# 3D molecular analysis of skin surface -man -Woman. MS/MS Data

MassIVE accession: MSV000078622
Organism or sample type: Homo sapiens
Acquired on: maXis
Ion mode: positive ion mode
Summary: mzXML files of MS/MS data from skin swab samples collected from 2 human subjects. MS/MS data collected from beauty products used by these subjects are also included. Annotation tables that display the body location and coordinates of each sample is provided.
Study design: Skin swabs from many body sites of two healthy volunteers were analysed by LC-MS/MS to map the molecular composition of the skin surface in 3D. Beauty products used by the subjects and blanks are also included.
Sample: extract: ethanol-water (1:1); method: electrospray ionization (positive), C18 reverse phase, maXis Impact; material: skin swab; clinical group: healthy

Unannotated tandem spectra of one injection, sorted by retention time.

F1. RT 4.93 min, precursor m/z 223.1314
1) peak(91.0485, 46)
2) peak(108.0905, 41)
3) peak(141.9614, 48)
4) peak(159.0981, 51)
5) peak(177.0129, 32)
6) peak(185.0919, 33)
7) peak(196.0978, 53)
8) peak(207.1034, 37)
9) peak(220.9997, 27)
10) peak(223.1285, 100)

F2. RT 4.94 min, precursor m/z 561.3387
1) peak(84.9516, 21)
2) peak(172.1089, 24)
3) peak(202.0989, 22)
4) peak(210.1160, 28)
5) peak(225.0836, 21)
6) peak(247.0954, 20)
7) peak(267.1555, 21)
8) peak(274.2777, 22)
9) peak(275.1650, 23)
10) peak(281.9211, 22)
11) peak(320.1340, 21)
12) peak(337.1039, 22)
13) peak(356.1326, 24)
14) peak(373.2074, 24)
15) peak(376.2472, 22)
16) peak(386.2574, 23)
17) peak(417.1537, 20)
18) peak(419.2456, 29)
19) peak(432.2383, 22)
20) peak(447.2792, 20)
21) peak(460.2518, 25)
22) peak(464.1239, 24)
23) peak(475.3083, 22)
24) peak(499.3076, 20)
25) peak(505.3025, 23)
26) peak(515.3012, 20)
27) peak(517.2457, 21)
28) peak(536.7399, 23)
29) peak(537.2610, 23)
30) peak(544.3423, 21)
31) peak(546.3780, 20)
32) peak(558.3004, 24)
33) peak(559.2648, 20)
34) peak(559.3259, 49)
35) peak(559.3873, 20)
36) peak(561.3360, 100)

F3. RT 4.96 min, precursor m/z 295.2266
1) peak(105.0723, 29)
2) peak(109.1007, 38)
3) peak(135.1095, 34)
4) peak(149.0134, 24)
5) peak(151.1493, 35)
6) peak(160.1338, 100)
7) peak(161.1381, 40)
8) peak(167.1016, 28)
9) peak(175.1064, 25)
10) peak(177.1693, 66)
11) peak(183.1153, 22)
12) peak(185.1245, 25)
13) peak(189.1375, 23)
14) peak(191.1464, 35)
15) peak(194.0687, 27)
16) peak(242.1215, 39)
17) peak(251.1100, 30)
18) peak(257.2477, 43)
19) peak(259.2101, 27)
20) peak(277.2159, 36)
21) peak(278.2475, 24)
22) peak(280.1996, 33)
23) peak(293.1743, 19)
24) peak(293.2444, 30)

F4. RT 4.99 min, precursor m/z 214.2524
1) peak(102.8624, 60)
2) peak(116.0431, 49)
3) peak(147.1269, 43)
4) peak(168.1246, 40)
5) peak(169.1144, 24)
6) peak(170.0916, 33)
7) peak(171.0898, 36)
8) peak(175.7866, 34)
9) peak(183.0884, 51)
10) peak(187.1339, 49)
11) peak(194.9959, 30)
12) peak(195.0765, 19)
13) peak(195.1738, 42)
14) peak(198.1154, 58)
15) peak(212.2009, 41)
16) peak(214.2533, 100)

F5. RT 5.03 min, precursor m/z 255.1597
1) peak(84.8819, 30)
2) peak(99.0786, 22)
3) peak(103.8518, 13)
4) peak(113.0397, 16)
5) peak(117.0679, 20)
6) peak(131.0002, 33)
7) peak(135.1109, 30)
8) peak(136.1223, 20)
9) peak(141.0423, 31)
10) peak(141.1322, 10)
11) peak(142.0487, 22)
12) peak(164.9909, 31)
13) peak(168.9047, 25)
14) peak(178.2252, 24)
15) peak(181.1230, 9)
16) peak(184.1077, 26)
17) peak(184.9810, 20)
18) peak(198.1041, 33)
19) peak(199.8503, 23)
20) peak(209.1185, 100)
21) peak(210.1218, 22)
22) peak(214.1190, 18)
23) peak(214.2617, 29)
24) peak(220.2135, 23)
25) peak(226.2527, 19)
26) peak(227.1262, 33)
27) peak(228.1301, 21)
28) peak(228.9550, 12)
29) peak(239.1945, 22)
30) peak(253.1419, 21)

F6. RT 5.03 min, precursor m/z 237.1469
1) peak(105.0315, 17)
2) peak(132.0799, 16)
3) peak(175.0195, 6)
4) peak(175.0827, 21)
5) peak(175.1143, 18)
6) peak(176.8436, 9)
7) peak(177.0077, 15)
8) peak(193.9965, 31)
9) peak(204.8670, 7)
10) peak(207.7600, 8)
11) peak(210.7570, 23)
12) peak(215.1191, 16)
13) peak(221.0353, 20)
14) peak(235.1362, 58)
15) peak(237.1500, 100)

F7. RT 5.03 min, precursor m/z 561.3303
1) peak(189.0827, 31)
2) peak(201.0901, 29)
3) peak(213.1007, 28)
4) peak(230.9590, 29)
5) peak(231.1243, 37)
6) peak(244.2599, 30)
7) peak(245.1285, 31)
8) peak(245.1503, 35)
9) peak(249.7336, 39)
10) peak(261.0622, 31)
11) peak(277.1421, 29)
12) peak(277.1728, 51)
13) peak(285.1115, 41)
14) peak(287.1684, 29)
15) peak(306.1811, 31)
16) peak(310.1640, 33)
17) peak(315.1082, 33)
18) peak(342.9649, 31)
19) peak(363.2136, 39)
20) peak(373.2222, 51)
21) peak(383.2076, 52)
22) peak(384.2965, 30)
23) peak(387.2387, 58)
24) peak(391.2332, 30)
25) peak(396.2169, 31)
26) peak(437.4719, 33)
27) peak(451.3039, 29)
28) peak(464.3171, 29)
29) peak(470.0039, 33)
30) peak(487.3464, 28)
31) peak(543.3162, 100)
32) peak(544.3008, 44)
33) peak(559.2416, 37)
34) peak(559.2918, 76)
35) peak(559.3291, 40)
36) peak(559.6465, 31)

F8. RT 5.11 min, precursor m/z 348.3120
1) peak(130.9957, 33)
2) peak(197.0463, 45)
3) peak(198.0957, 49)
4) peak(206.0995, 45)
5) peak(211.1241, 53)
6) peak(217.1438, 12)
7) peak(228.1517, 12)
8) peak(228.2599, 17)
9) peak(235.1335, 39)
10) peak(238.2505, 40)
11) peak(239.1422, 78)
12) peak(246.0611, 46)
13) peak(249.0264, 32)
14) peak(249.1395, 46)
15) peak(255.0676, 37)
16) peak(258.2625, 46)
17) peak(261.1297, 42)
18) peak(267.0906, 67)
19) peak(291.1857, 45)
20) peak(294.2776, 31)
21) peak(300.1447, 39)
22) peak(301.1178, 24)
23) peak(308.2672, 34)
24) peak(316.2327, 28)
25) peak(320.9680, 18)
26) peak(325.1784, 46)
27) peak(328.2938, 59)
28) peak(329.2176, 28)
29) peak(345.1504, 28)
30) peak(346.1790, 49)
31) peak(346.2912, 55)
32) peak(346.3164, 100)

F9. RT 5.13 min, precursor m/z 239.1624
1) peak(133.0607, 22)
2) peak(139.1225, 19)
3) peak(151.1076, 17)
4) peak(161.9779, 11)
5) peak(170.9074, 13)
6) peak(175.1511, 13)
7) peak(181.0901, 19)
8) peak(181.1919, 23)
9) peak(195.1013, 30)
10) peak(197.0270, 17)
11) peak(199.1334, 13)
12) peak(201.1324, 24)
13) peak(221.1566, 19)
14) peak(237.1121, 35)
15) peak(237.1826, 22)
16) peak(239.1631, 100)

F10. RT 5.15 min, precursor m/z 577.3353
1) peak(95.0552, 20)
2) peak(210.0903, 19)
3) peak(210.1163, 20)
4) peak(227.1299, 21)
5) peak(240.0112, 17)
6) peak(247.1239, 17)
7) peak(257.0233, 18)
8) peak(261.1268, 23)
9) peak(279.1847, 18)
10) peak(279.2412, 23)
11) peak(290.1138, 20)
12) peak(321.1823, 17)
13) peak(338.2345, 17)
14) peak(353.3930, 21)
15) peak(361.2178, 18)
16) peak(375.2023, 24)
17) peak(379.2167, 23)
18) peak(380.2190, 17)
19) peak(386.2111, 20)
20) peak(391.0486, 25)
21) peak(445.2997, 21)
22) peak(453.2217, 17)
23) peak(453.2684, 17)
24) peak(459.2497, 18)
25) peak(462.2144, 18)
26) peak(463.4047, 18)
27) peak(511.3070, 21)
28) peak(516.1469, 18)
29) peak(541.3384, 24)
30) peak(557.3451, 21)
31) peak(563.2358, 18)
32) peak(572.9316, 17)
33) peak(574.3536, 18)
34) peak(575.2396, 18)
35) peak(575.3384, 29)
36) peak(577.3412, 100)

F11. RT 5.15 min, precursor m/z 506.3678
1) peak(82.0636, 66)
2) peak(107.0895, 59)
3) peak(130.0318, 61)
4) peak(174.9301, 53)
5) peak(227.1729, 100)
6) peak(246.1113, 68)
7) peak(261.1268, 66)
8) peak(261.9347, 71)
9) peak(279.1314, 70)
10) peak(288.2017, 80)
11) peak(291.1962, 93)
12) peak(301.7816, 56)
13) peak(313.1931, 56)
14) peak(314.2260, 51)
15) peak(319.2449, 73)
16) peak(323.1041, 68)
17) peak(323.2186, 75)
18) peak(324.9994, 71)
19) peak(332.3164, 83)
20) peak(352.8955, 59)
21) peak(353.9469, 73)
22) peak(378.1921, 78)
23) peak(389.9003, 71)
24) peak(415.2663, 80)
25) peak(415.9033, 56)
26) peak(431.1349, 56)
27) peak(437.2643, 58)
28) peak(441.3063, 61)
29) peak(443.2609, 70)
30) peak(445.1821, 61)
31) peak(449.1971, 85)
32) peak(449.2520, 66)
33) peak(463.2376, 76)
34) peak(487.2766, 63)
35) peak(503.3391, 76)
36) peak(504.3196, 88)

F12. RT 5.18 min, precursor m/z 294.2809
1) peak(96.0786, 14)
2) peak(102.0867, 18)
3) peak(105.0642, 13)
4) peak(125.1356, 12)
5) peak(156.0777, 17)
6) peak(160.1324, 47)
7) peak(161.0750, 5)
8) peak(161.1407, 21)
9) peak(165.1111, 19)
10) peak(167.9981, 17)
11) peak(184.0916, 16)
12) peak(184.9377, 17)
13) peak(185.0244, 5)
14) peak(194.2351, 17)
15) peak(197.9949, 15)
16) peak(209.1508, 15)
17) peak(215.0462, 14)
18) peak(215.1396, 11)
19) peak(233.0781, 9)
20) peak(235.0482, 13)
21) peak(235.0878, 16)
22) peak(235.1580, 15)
23) peak(243.8216, 4)
24) peak(250.1396, 9)
25) peak(254.0865, 17)
26) peak(254.2356, 8)
27) peak(256.1719, 20)
28) peak(259.0724, 8)
29) peak(264.2672, 18)
30) peak(265.2724, 13)
31) peak(276.1996, 10)
32) peak(279.2410, 14)
33) peak(292.2294, 15)
34) peak(294.2768, 100)

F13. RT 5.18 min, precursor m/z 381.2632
1) peak(131.0800, 9)
2) peak(135.0818, 11)
3) peak(139.0757, 11)
4) peak(187.2155, 10)
5) peak(209.1336, 7)
6) peak(213.0807, 9)
7) peak(215.0433, 4)
8) peak(215.8759, 1)
9) peak(223.0253, 1)
10) peak(231.0619, 16)
11) peak(240.0265, 3)
12) peak(289.9476, 12)
13) peak(292.8694, 8)
14) peak(309.8418, 14)
15) peak(315.2391, 7)
16) peak(326.2274, 6)
17) peak(328.1534, 10)
18) peak(335.6696, 12)
19) peak(337.2285, 8)
20) peak(356.0391, 8)
21) peak(358.2205, 6)
22) peak(361.2048, 11)
23) peak(361.2516, 8)
24) peak(379.2128, 11)
25) peak(379.2468, 7)
26) peak(381.2607, 100)

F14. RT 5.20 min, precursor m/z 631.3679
1) peak(142.9873, 76)
2) peak(157.0589, 69)
3) peak(187.1066, 75)
4) peak(208.0672, 56)
5) peak(218.1128, 79)
6) peak(227.1308, 71)
7) peak(235.9278, 65)
8) peak(252.0729, 81)
9) peak(267.1429, 57)
10) peak(281.1102, 69)
11) peak(286.2957, 66)
12) peak(315.2108, 68)
13) peak(359.1628, 65)
14) peak(365.2383, 65)
15) peak(373.2040, 75)
16) peak(377.2249, 60)
17) peak(403.2088, 63)
18) peak(411.0872, 68)
19) peak(415.1931, 65)
20) peak(424.2857, 59)
21) peak(427.9503, 57)
22) peak(442.6575, 79)
23) peak(471.2653, 57)
24) peak(477.3416, 71)
25) peak(527.1973, 68)
26) peak(544.9792, 62)
27) peak(554.2642, 75)
28) peak(575.3013, 59)
29) peak(587.1525, 74)
30) peak(593.2397, 60)
31) peak(596.3462, 59)
32) peak(621.2863, 59)
33) peak(625.5399, 74)
34) peak(629.2705, 100)
35) peak(629.3087, 84)
36) peak(631.3587, 66)

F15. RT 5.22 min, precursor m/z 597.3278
1) peak(117.0702, 8)
2) peak(133.0632, 8)
3) peak(181.1145, 6)
4) peak(193.0914, 7)
5) peak(195.0293, 6)
6) peak(209.1481, 8)
7) peak(227.1310, 8)
8) peak(245.1568, 7)
9) peak(245.1942, 7)
10) peak(299.3009, 8)
11) peak(327.1485, 7)
12) peak(345.2025, 8)
13) peak(355.1986, 6)
14) peak(372.1592, 7)
15) peak(376.2710, 7)
16) peak(379.2067, 7)
17) peak(381.2326, 6)
18) peak(381.2715, 7)
19) peak(391.2022, 7)
20) peak(399.2220, 8)
21) peak(400.1371, 8)
22) peak(403.2084, 7)
23) peak(406.2193, 7)
24) peak(410.1800, 6)
25) peak(420.8412, 7)
26) peak(455.2960, 8)
27) peak(471.2220, 8)
28) peak(483.3264, 7)
29) peak(506.3060, 6)
30) peak(529.6315, 8)
31) peak(560.3347, 8)
32) peak(565.3207, 9)
33) peak(581.3417, 6)
34) peak(595.3491, 30)
35) peak(595.3989, 7)
36) peak(597.3294, 100)

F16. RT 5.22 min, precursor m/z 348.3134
1) peak(86.9574, 9)
2) peak(92.0560, 14)
3) peak(98.0690, 18)
4) peak(98.9797, 11)
5) peak(112.9213, 20)
6) peak(127.0734, 9)
7) peak(131.0573, 10)
8) peak(135.1120, 5)
9) peak(168.0911, 10)
10) peak(228.0287, 5)
11) peak(237.0787, 11)
12) peak(251.1638, 10)
13) peak(252.9142, 13)
14) peak(255.2650, 11)
15) peak(264.1263, 16)
16) peak(276.2660, 8)
17) peak(277.2560, 13)
18) peak(282.2692, 11)
19) peak(290.1783, 11)
20) peak(291.1623, 15)
21) peak(294.2916, 11)
22) peak(310.0312, 12)
23) peak(329.1602, 13)
24) peak(329.8611, 12)
25) peak(330.3047, 22)
26) peak(334.4022, 11)
27) peak(345.0657, 13)
28) peak(345.2062, 7)
29) peak(346.1572, 7)
30) peak(346.3131, 27)
31) peak(346.6684, 9)
32) peak(348.3178, 100)

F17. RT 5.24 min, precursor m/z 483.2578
1) peak(101.0576, 11)
2) peak(117.0830, 17)
3) peak(133.0859, 13)
4) peak(149.0984, 10)
5) peak(153.0934, 10)
6) peak(155.0499, 8)
7) peak(163.0664, 13)
8) peak(165.0292, 9)
9) peak(195.1097, 8)
10) peak(266.1839, 13)
11) peak(275.1949, 11)
12) peak(281.1331, 10)
13) peak(291.1891, 8)
14) peak(309.2044, 10)
15) peak(310.1324, 10)
16) peak(317.1677, 10)
17) peak(339.2304, 8)
18) peak(349.1812, 10)
19) peak(350.1897, 11)
20) peak(363.1984, 11)
21) peak(367.0812, 11)
22) peak(371.2340, 8)
23) peak(379.1676, 12)
24) peak(396.2248, 12)
25) peak(419.2010, 10)
26) peak(420.9060, 10)
27) peak(436.2821, 9)
28) peak(462.3807, 9)
29) peak(463.2328, 9)
30) peak(464.3128, 8)
31) peak(467.3239, 8)
32) peak(480.2603, 9)
33) peak(480.9005, 8)
34) peak(481.2358, 9)
35) peak(481.2715, 16)
36) peak(483.2571, 100)

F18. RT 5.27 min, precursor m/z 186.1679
1) peak(93.0669, 7)
2) peak(100.9876, 12)
3) peak(110.0924, 4)
4) peak(114.0959, 8)
5) peak(115.0802, 10)
6) peak(122.0908, 12)
7) peak(125.0954, 7)
8) peak(128.1021, 9)
9) peak(129.1231, 9)
10) peak(130.1110, 7)
11) peak(140.1055, 9)
12) peak(142.1269, 3)
13) peak(143.0704, 6)
14) peak(143.0966, 5)
15) peak(170.0057, 5)
16) peak(170.0862, 9)
17) peak(170.1543, 8)
18) peak(174.1174, 9)
19) peak(182.1536, 9)
20) peak(184.0995, 7)
21) peak(186.1676, 100)

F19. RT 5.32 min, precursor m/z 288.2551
1) peak(106.0869, 9)
2) peak(123.0138, 11)
3) peak(124.9885, 10)
4) peak(131.9997, 12)
5) peak(133.0720, 10)
6) peak(137.0945, 5)
7) peak(144.1102, 11)
8) peak(145.1513, 7)
9) peak(185.0593, 11)
10) peak(185.1107, 7)
11) peak(197.0129, 9)
12) peak(219.1366, 11)
13) peak(221.2126, 7)
14) peak(227.2019, 11)
15) peak(228.2025, 10)
16) peak(234.0146, 10)
17) peak(236.2056, 10)
18) peak(238.2507, 6)
19) peak(239.2589, 9)
20) peak(249.1486, 10)
21) peak(250.2556, 15)
22) peak(251.2389, 11)
23) peak(263.2176, 9)
24) peak(268.2631, 100)
25) peak(269.1891, 9)
26) peak(269.2610, 28)
27) peak(270.2570, 10)
28) peak(271.1650, 7)
29) peak(271.2469, 11)

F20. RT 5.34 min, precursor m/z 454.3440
1) peak(107.0850, 18)
2) peak(121.0767, 19)
3) peak(133.0628, 10)
4) peak(134.0725, 12)
5) peak(163.0763, 18)
6) peak(165.1236, 13)
7) peak(166.0609, 13)
8) peak(173.0788, 12)
9) peak(189.1207, 12)
10) peak(192.0137, 14)
11) peak(192.0772, 14)
12) peak(199.1472, 15)
13) peak(209.1619, 13)
14) peak(239.1603, 14)
15) peak(250.0226, 14)
16) peak(251.1978, 13)
17) peak(262.0660, 11)
18) peak(289.1782, 11)
19) peak(301.0655, 11)
20) peak(323.1426, 11)
21) peak(329.0366, 14)
22) peak(333.2122, 14)
23) peak(359.1130, 13)
24) peak(359.2941, 12)
25) peak(361.2206, 14)
26) peak(395.2740, 11)
27) peak(401.3232, 11)
28) peak(413.2641, 11)
29) peak(419.2900, 10)
30) peak(433.1485, 13)
31) peak(438.1666, 12)
32) peak(440.1727, 16)
33) peak(447.2534, 12)
34) peak(451.2228, 11)
35) peak(452.2517, 13)
36) peak(454.3414, 100)

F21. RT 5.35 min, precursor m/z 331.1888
1) peak(106.0475, 25)
2) peak(123.1153, 17)
3) peak(125.9739, 16)
4) peak(133.8215, 28)
5) peak(173.0029, 22)
6) peak(174.0831, 8)
7) peak(199.1303, 21)
8) peak(219.2071, 19)
9) peak(227.1633, 15)
10) peak(237.1884, 24)
11) peak(267.9789, 25)
12) peak(268.2665, 100)
13) peak(268.8658, 6)
14) peak(269.2706, 16)
15) peak(270.2700, 25)
16) peak(294.2668, 11)
17) peak(311.2265, 19)
18) peak(328.9968, 16)
19) peak(329.0799, 23)
20) peak(329.2072, 22)
21) peak(329.3131, 57)
22) peak(331.1858, 34)

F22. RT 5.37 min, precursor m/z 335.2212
1) peak(108.9924, 11)
2) peak(145.0625, 8)
3) peak(151.0340, 14)
4) peak(158.9222, 12)
5) peak(189.1316, 12)
6) peak(197.1384, 11)
7) peak(211.0948, 3)
8) peak(223.0485, 15)
9) peak(245.0221, 15)
10) peak(247.8214, 17)
11) peak(275.1217, 6)
12) peak(277.1590, 14)
13) peak(279.1007, 10)
14) peak(289.1409, 14)
15) peak(299.1622, 14)
16) peak(300.8651, 7)
17) peak(307.1285, 10)
18) peak(317.1919, 8)
19) peak(317.2202, 17)
20) peak(318.2278, 15)
21) peak(333.2095, 19)
22) peak(333.3320, 9)
23) peak(335.2176, 100)

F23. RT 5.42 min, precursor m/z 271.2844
1) peak(107.0831, 98)
2) peak(150.0305, 100)
3) peak(173.0606, 63)
4) peak(185.1514, 69)
5) peak(198.1431, 88)
6) peak(209.1477, 49)
7) peak(211.1240, 67)
8) peak(211.1616, 63)
9) peak(212.0417, 69)
10) peak(229.2057, 57)
11) peak(230.2184, 57)
12) peak(250.1298, 94)
13) peak(251.2362, 74)
14) peak(253.2177, 39)
15) peak(269.2643, 82)
16) peak(271.2812, 86)

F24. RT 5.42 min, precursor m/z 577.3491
1) peak(126.0544, 18)
2) peak(142.9371, 14)
3) peak(162.0716, 16)
4) peak(197.0940, 17)
5) peak(205.2345, 15)
6) peak(223.1350, 20)
7) peak(248.1727, 15)
8) peak(249.0545, 14)
9) peak(266.1383, 15)
10) peak(268.1323, 15)
11) peak(275.1254, 23)
12) peak(275.1617, 16)
13) peak(275.3004, 15)
14) peak(288.2789, 14)
15) peak(302.7534, 22)
16) peak(310.2746, 41)
17) peak(311.1266, 100)
18) peak(311.2707, 26)
19) peak(312.1312, 41)
20) peak(338.9480, 15)
21) peak(351.2509, 18)
22) peak(361.2021, 14)
23) peak(364.2191, 15)
24) peak(379.2139, 17)
25) peak(395.1438, 14)
26) peak(425.2778, 19)
27) peak(450.2473, 19)
28) peak(459.2531, 14)
29) peak(533.3102, 18)
30) peak(557.3088, 16)
31) peak(558.3322, 15)
32) peak(560.3553, 16)
33) peak(563.4048, 15)
34) peak(575.2624, 14)
35) peak(575.3122, 38)
36) peak(575.3470, 36)

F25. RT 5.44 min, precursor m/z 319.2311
1) peak(129.0484, 10)
2) peak(165.1595, 11)
3) peak(186.1651, 18)
4) peak(188.1232, 16)
5) peak(263.2274, 10)
6) peak(264.2649, 11)
7) peak(273.1910, 11)
8) peak(273.2206, 15)
9) peak(275.0098, 11)
10) peak(283.2056, 9)
11) peak(300.2823, 10)
12) peak(301.2183, 100)
13) peak(301.9850, 9)
14) peak(302.2207, 18)
15) peak(303.2111, 11)
16) peak(304.2269, 6)
17) peak(304.2650, 7)
18) peak(316.3204, 11)
19) peak(317.2809, 10)
20) peak(317.3258, 29)
21) peak(317.6780, 5)

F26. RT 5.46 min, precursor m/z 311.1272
1) peak(103.1086, 28)
2) peak(104.9988, 30)
3) peak(107.0501, 30)
4) peak(111.0383, 39)
5) peak(127.1585, 15)
6) peak(128.9715, 40)
7) peak(142.8181, 15)
8) peak(142.9360, 66)
9) peak(142.9561, 35)
10) peak(152.8741, 17)
11) peak(157.1011, 30)
12) peak(193.1224, 49)
13) peak(193.1574, 20)
14) peak(194.9817, 17)
15) peak(195.1735, 36)
16) peak(204.1439, 36)
17) peak(208.2162, 26)
18) peak(233.1143, 23)
19) peak(233.2115, 34)
20) peak(238.8805, 38)
21) peak(250.8133, 10)
22) peak(257.2462, 12)
23) peak(257.3068, 18)
24) peak(265.1424, 36)
25) peak(265.2137, 7)
26) peak(268.2610, 58)
27) peak(269.2610, 23)
28) peak(270.9521, 20)
29) peak(275.2013, 33)
30) peak(277.2189, 28)
31) peak(282.9947, 11)
32) peak(291.1866, 23)
33) peak(293.2199, 54)
34) peak(294.2022, 67)
35) peak(309.3066, 34)
36) peak(311.1278, 100)

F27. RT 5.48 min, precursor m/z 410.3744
1) peak(119.9756, 23)
2) peak(135.0771, 22)
3) peak(145.1035, 31)
4) peak(167.0012, 21)
5) peak(167.1041, 22)
6) peak(181.0634, 32)
7) peak(183.9672, 21)
8) peak(224.2215, 21)
9) peak(240.9522, 22)
10) peak(271.1259, 34)
11) peak(287.0436, 22)
12) peak(289.1346, 21)
13) peak(294.7044, 28)
14) peak(319.6856, 29)
15) peak(321.2532, 26)
16) peak(330.1571, 26)
17) peak(338.3438, 21)
18) peak(345.1983, 22)
19) peak(348.1814, 28)
20) peak(350.3312, 19)
21) peak(353.2278, 26)
22) peak(359.2191, 21)
23) peak(362.8798, 26)
24) peak(367.1158, 29)
25) peak(367.3672, 21)
26) peak(371.1802, 20)
27) peak(376.2434, 19)
28) peak(376.3129, 20)
29) peak(389.1966, 20)
30) peak(391.2528, 22)
31) peak(393.1841, 19)
32) peak(393.3578, 21)
33) peak(394.2899, 21)
34) peak(400.1325, 34)
35) peak(408.3635, 29)
36) peak(410.3742, 100)

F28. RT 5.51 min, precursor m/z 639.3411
1) peak(108.9946, 34)
2) peak(127.0710, 34)
3) peak(153.0884, 35)
4) peak(169.0754, 36)
5) peak(169.1996, 38)
6) peak(193.1602, 39)
7) peak(199.0379, 36)
8) peak(208.1330, 33)
9) peak(209.1765, 49)
10) peak(211.8592, 46)
11) peak(273.1845, 37)
12) peak(281.1697, 35)
13) peak(295.1247, 46)
14) peak(311.1192, 57)
15) peak(315.9954, 37)
16) peak(326.1696, 33)
17) peak(327.1299, 33)
18) peak(327.1552, 34)
19) peak(327.2699, 35)
20) peak(333.1581, 53)
21) peak(337.1010, 100)
22) peak(345.2167, 52)
23) peak(351.1996, 34)
24) peak(374.0444, 40)
25) peak(375.0514, 34)
26) peak(381.2592, 42)
27) peak(395.1281, 45)
28) peak(413.2484, 37)
29) peak(439.1967, 46)
30) peak(527.4024, 37)
31) peak(559.4296, 35)
32) peak(595.2671, 35)
33) peak(598.2182, 43)
34) peak(617.3135, 36)
35) peak(636.6385, 44)
36) peak(637.4171, 39)

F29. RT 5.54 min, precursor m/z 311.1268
1) peak(105.0661, 10)
2) peak(109.9733, 11)
3) peak(137.1016, 9)
4) peak(142.9364, 15)
5) peak(149.0570, 11)
6) peak(154.0996, 3)
7) peak(164.0998, 6)
8) peak(177.0340, 14)
9) peak(211.1789, 11)
10) peak(214.1189, 3)
11) peak(221.1505, 3)
12) peak(223.1350, 10)
13) peak(223.1558, 5)
14) peak(249.1707, 6)
15) peak(251.0781, 8)
16) peak(253.2082, 10)
17) peak(267.0286, 7)
18) peak(268.2705, 21)
19) peak(269.2675, 12)
20) peak(293.2029, 8)
21) peak(294.2876, 5)
22) peak(308.8333, 7)
23) peak(309.1866, 11)
24) peak(311.1274, 100)

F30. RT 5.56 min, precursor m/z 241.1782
1) peak(97.9507, 20)
2) peak(129.0892, 41)
3) peak(190.1707, 33)
4) peak(195.1097, 56)
5) peak(199.1194, 30)
6) peak(202.0763, 52)
7) peak(203.1755, 47)
8) peak(205.1939, 42)
9) peak(207.1752, 38)
10) peak(209.1104, 60)
11) peak(221.1862, 41)
12) peak(223.2042, 46)
13) peak(226.2108, 41)
14) peak(227.8752, 37)
15) peak(239.1201, 34)
16) peak(239.1453, 35)
17) peak(239.2007, 51)
18) peak(241.1773, 100)
